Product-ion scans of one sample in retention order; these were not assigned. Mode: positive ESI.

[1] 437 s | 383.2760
mz           height %
172.0755     39
303.3073     49
321.3184     63
338.3447     100
339.3451     32

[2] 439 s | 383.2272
mz           height %
159.0686     1
240.2375     1
282.2787     1
303.3028     4
304.3123     1
321.3146     4
322.3200     1
338.3402     15
339.3417     3
383.2238     100

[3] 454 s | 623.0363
mz           height %
289.9444     19
331.9538     22
351.9602     19
393.9713     27
455.9854     20
475.9921     29
477.9845     40
540.0041     88
558.0103     25
623.0286     100

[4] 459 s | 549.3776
mz           height %
237.1483     3
286.1818     2
288.1968     2
335.2180     13
336.2242     3
353.2325     3
379.2464     29
380.2484     6
407.2808     8
549.3746     100

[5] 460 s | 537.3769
mz           height %
349.2371     8
353.2288     5
363.2540     6
367.2458     18
368.2495     4
381.2651     7
535.3539     4
537.3744     100

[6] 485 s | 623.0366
mz           height %
286.1798     39
331.9546     31
393.9683     35
413.9767     32
455.9850     30
475.9891     36
477.9888     43
540.0056     100
558.0149     42
623.0296     98

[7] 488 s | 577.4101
mz           height %
389.2639     4
407.2761     26
408.2762     5
575.3766     4
577.4045     100

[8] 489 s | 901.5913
mz           height %
313.2739     2
347.0920     3
365.1060     3
405.1357     4
645.3425     18
646.3492     5
659.3559     8
660.3607     3
901.5858     100

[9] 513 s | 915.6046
mz           height %
327.2888     1
347.0947     2
365.1033     2
405.1397     3
645.3447     19
646.3536     5
647.3574     1
673.3769     8
674.3791     3
915.6033     100

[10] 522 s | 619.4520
mz           height %
403.2820     6
405.2955     11
406.2972     4
407.2773     7
431.3150     6
435.3064     8
539.9954     4
617.4247     11
619.4474     100

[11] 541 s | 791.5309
mz           height %
509.2703     13
510.2729     3
537.3054     11
538.3039     2
615.4941     6
616.4943     1
791.5288     100

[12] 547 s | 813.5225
mz           height %
135.1056     7
150.1288     100
151.1353     9
531.2434     10
809.5460     6
810.5459     5
813.5220     20

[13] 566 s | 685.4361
mz           height %
682.4659     4
685.4344     100

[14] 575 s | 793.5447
mz           height %
509.3103     3
511.2901     18
512.2870     5
537.3036     10
538.3094     2
617.5078     5
791.5536     12
793.5422     100

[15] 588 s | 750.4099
mz           height %
693.3565     10
694.3517     6
695.3530     8
709.3823     100
710.3849     48
711.3816     49
712.3839     14

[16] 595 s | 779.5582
mz           height %
497.3073     11
498.3153     4
523.3279     6
777.5728     8
779.5606     100

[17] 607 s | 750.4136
mz           height %
693.3605     13
694.3622     6
695.3536     6
709.3855     100
710.3897     42
711.3828     49
712.3860     17

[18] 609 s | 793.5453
mz           height %
511.2942     16
512.2867     5
537.3091     10
709.3809     5
791.2805     5
791.5413     16
793.5425     100

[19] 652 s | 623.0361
mz           height %
287.9497     24
289.9401     22
331.9568     37
393.9728     42
455.9896     40
475.9907     38
477.9936     34
540.0076     78
558.0186     32
623.0316     100

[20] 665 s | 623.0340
mz           height %
331.9539     21
393.9697     35
413.9775     23
415.9724     18
455.9874     22
475.9922     25
477.9885     38
540.0061     85
558.0169     35
623.0286     100

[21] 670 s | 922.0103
mz           height %
301.1385     5
677.9783     9
789.9966     11
922.0087     100

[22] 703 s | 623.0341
mz           height %
331.9546     23
393.9688     34
413.9760     20
415.9725     22
455.9873     23
475.9922     31
477.9874     38
540.0050     100
558.0149     37
623.0308     100

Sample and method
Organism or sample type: Pseudomonas aeruginosa
Mass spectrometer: micrOTOF-Q II
Preparation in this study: Cultures extracted with MeOH/ACN; LC-MS/MS on micrOTOF-Q II.
Sample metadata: extract: MeOH/ACN; material: culture extract
Title: Endophytic actinobacteria L ericoides interacting with Pathogens Bs3610 and PAO1
Accession: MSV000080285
